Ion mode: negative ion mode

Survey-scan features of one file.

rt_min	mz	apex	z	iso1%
10.66	159.869	1.4e1	-	-
10.66	206.974	1.3e1	-	-
10.68	151.893	4.1e0	-	-
10.69	101.944	6.1e0	-	-
10.70	160.846	2.6e1	-	-
10.70	125.930	1.9e1	-	-
10.71	405.276	2.1e1	-	-
10.71	141.872	7.8e0	-	-
10.72	134.899	2.2e1	-	-
10.73	102.952	2.1e1	-	-
10.74	127.874	2.8e1	-	-
10.75	145.933	1.4e1	-	-
10.75	114.933	1.3e1	-	-
10.75	199.807	1.2e1	-	-
10.75	174.832	7.1e0	-	-
10.76	160.843	2.8e1	-	-
10.77	100.937	2.1e1	-	-
10.77	162.988	1.0e1	-	-
10.77	178.973	8.0e0	-	-
10.77	122.895	6.1e0	-	-
10.77	170.836	1.6e1	-	-
10.77	167.873	4.1e0	-	-
10.78	217.864	8.1e0	-	-
10.78	123.897	8.1e0	-	-
10.79	112.985	9.1e0	-	-
10.79	151.873	6.1e0	-	-
10.80	197.812	2.9e1	-	-
10.82	265.155	2.0e1	-	-
10.84	162.842	3.0e1	-	-
10.85	134.895	2.3e1	-	-
10.85	101.936	1.4e1	-	-
10.85	162.983	1.2e1	-	-
10.85	153.882	6.1e0	-	-
10.86	195.810	1.9e1	-	-
10.86	114.939	1.3e1	-	-
10.86	178.980	1.2e1	-	-
10.87	125.927	1.7e1	-	-
10.87	144.927	1.5e1	-	-
10.87	418.963	5.1e0	-	-
10.88	160.845	2.8e1	-	-
10.88	199.814	1.4e1	-	-
10.88	141.870	1.8e1	-	-
10.88	187.847	6.7e0	-	-
10.88	177.851	6.1e0	-	-
10.88	128.926	5.1e0	-	-
10.89	146.938	1.2e1	-	-
10.89	143.871	1.1e1	-	-
10.89	145.932	1.0e1	-	-
10.89	208.834	6.1e0	-	-
10.90	168.838	1.1e1	-	-
10.91	178.984	9.1e0	-	-
10.91	135.902	8.2e0	-	-
10.93	134.986	1.1e1	-	-
10.93	197.808	2.4e1	-	-
10.93	114.934	9.3e0	-	-
10.93	104.922	3.0e0	-	-
10.93	293.181	3.0e0	-	-
10.94	272.794	8.1e0	-	-
10.94	337.212	6.1e0	-	-
10.95	100.936	2.8e1	-	-
10.95	172.837	1.6e1	-	-
10.95	162.986	9.8e0	-	-
10.96	207.836	9.1e0	-	-
10.96	216.864	9.1e0	-	-
10.97	145.939	7.4e0	-	-
10.97	146.934	6.1e0	-	-
10.98	117.931	2.6e1	-	-
10.98	122.900	9.1e0	-	-
10.98	123.901	7.1e0	-	-
10.98	136.897	1.1e1	-	-
10.99	180.865	6.1e0	-	-
11.00	199.810	2.2e1	-	-
11.00	405.269	2.1e1	-	-
11.01	199.849	1.1e1	-	-
11.01	153.876	6.5e0	-	-
11.02	174.826	1.0e1	-	-
11.02	157.861	9.1e0	-	-
11.02	187.847	7.6e0	-	-
11.02	542.719	5.1e0	-	-
11.03	170.838	2.3e1	-	-
11.03	114.938	1.2e1	-	-
11.04	405.275	1.9e1	-	-
11.04	146.939	1.6e1	-	-
11.04	183.014	1.0e1	-	-
11.04	256.103	4.1e0	-	-
11.04	125.932	1.4e1	-	-
11.05	172.873	8.1e0	-	-
11.07	162.834	1.9e1	-	-
11.07	170.832	1.8e1	-	-
11.07	118.994	8.1e0	-	-
11.08	216.857	1.0e1	-	-
11.09	100.932	2.9e1	-	-
11.09	151.879	6.1e0	-	-
11.09	159.872	1.3e1	-	-
11.09	103.921	1.0e1	-	-
11.09	143.873	5.1e0	-	-
11.11	161.857	1.3e1	-	-
11.12	485.297	1.0e1	-	-
11.12	113.927	4.1e0	-	-
11.13	199.808	1.7e1	-	-
11.15	195.812	2.1e1	-	-
11.15	297.160	1.9e1	-	-
11.16	137.010	3.5e1	-	-
11.16	117.930	2.3e1	-	-
11.16	172.834	1.5e1	-	-
11.16	103.920	1.1e1	-	-
11.17	118.994	6.1e0	-	-
11.18	153.870	8.6e0	-	-
11.18	163.840	4.5e0	-	-
11.19	178.864	7.1e0	-	-
11.19	122.894	6.1e0	-	-
11.19	201.802	5.1e0	-	-
11.20	125.875	4.0e1	-	-
11.20	197.813	3.5e1	-	-
11.20	112.982	1.0e1	-	-
11.20	171.863	4.7e0	-	-
11.20	173.873	9.6e0	-	-
11.20	178.978	6.1e0	-	-
11.20	176.858	3.4e0	-	-
11.21	195.814	2.5e1	-	-
11.22	197.806	2.9e1	-	-
11.24	102.951	1.9e1	-	-
11.24	134.989	1.3e1	-	-
11.25	127.872	2.6e1	-	-
11.25	125.925	2.0e1	-	-
11.25	183.016	1.1e1	-	-
11.25	123.905	5.2e0	-	-
11.26	206.973	1.2e1	-	-
11.26	129.868	1.0e1	-	-
11.26	180.868	5.1e0	-	-
11.26	135.908	9.1e0	-	-
11.26	311.166	7.1e0	-	-
11.27	160.841	2.6e1	-	-
11.27	125.931	1.8e1	-	-
11.27	114.936	1.4e1	-	-
11.27	164.838	1.3e1	-	-
11.27	163.846	8.2e0	-	-
11.28	195.811	2.3e1	-	-
11.28	170.837	2.2e1	-	-
11.29	117.928	2.9e1	-	-
11.29	127.869	1.9e1	-	-
11.29	161.869	1.4e1	-	-
11.30	137.008	3.2e1	-	-
11.30	125.874	3.0e1	-	-
11.30	102.948	2.5e1	-	-
11.30	118.933	9.8e0	-	-
11.30	187.979	8.1e0	-	-
11.31	265.155	3.2e1	-	-
11.33	100.933	2.7e1	-	-
11.33	206.978	1.6e1	-	-
11.33	177.844	7.1e0	-	-
11.34	160.845	3.2e1	-	-
11.35	207.838	1.4e1	-	-
11.36	137.011	3.5e1	-	-
11.36	162.982	1.1e1	-	-
11.37	118.994	6.2e0	-	-
11.37	114.934	1.1e1	-	-
11.37	151.881	8.1e0	-	-
11.37	171.888	8.1e0	-	-
11.38	141.864	1.1e1	-	-
11.39	145.932	1.0e1	-	-
11.40	159.873	1.3e1	-	-
11.41	172.830	1.5e1	-	-
11.41	103.919	1.0e1	-	-
11.41	172.871	7.1e0	-	-
11.41	379.222	4.1e0	-	-
11.42	197.809	3.8e1	-	-
11.42	339.206	1.0e1	-	-
11.42	297.739	4.1e0	-	-
11.43	162.843	2.8e1	-	-
11.43	102.949	1.7e1	-	-
11.43	144.922	1.0e1	-	-
11.43	134.985	8.1e0	-	-
11.44	135.900	6.5e0	-	-
11.45	297.152	2.1e1	-	-
11.45	339.212	1.0e1	-	-
11.46	161.871	1.2e1	-	-
11.47	117.931	2.6e1	-	-
11.47	485.277	1.4e1	-	-
11.47	118.934	8.8e0	-	-
11.47	126.934	5.1e0	-	-
11.48	143.989	4.1e0	-	-
11.48	135.906	4.1e0	-	-
11.48	179.836	4.1e0	-	-
11.50	277.133	8.6e0	-	-
11.51	183.013	1.2e1	-	-
11.51	309.173	4.1e0	-	-
11.52	103.925	1.3e1	-	-
11.52	205.847	1.2e1	-	-
11.53	157.868	8.1e0	-	-
11.53	155.872	5.1e0	-	-
11.53	190.933	3.3e0	-	-
11.53	267.139	5.1e0	-	-
11.54	127.875	2.8e1	1	14
11.54	174.833	9.1e0	-	-
11.55	134.990	9.1e0	-	-
11.56	177.855	8.1e0	-	-
11.58	141.871	1.7e1	-	-
11.58	172.832	1.5e1	-	-
11.59	137.012	3.9e1	-	-
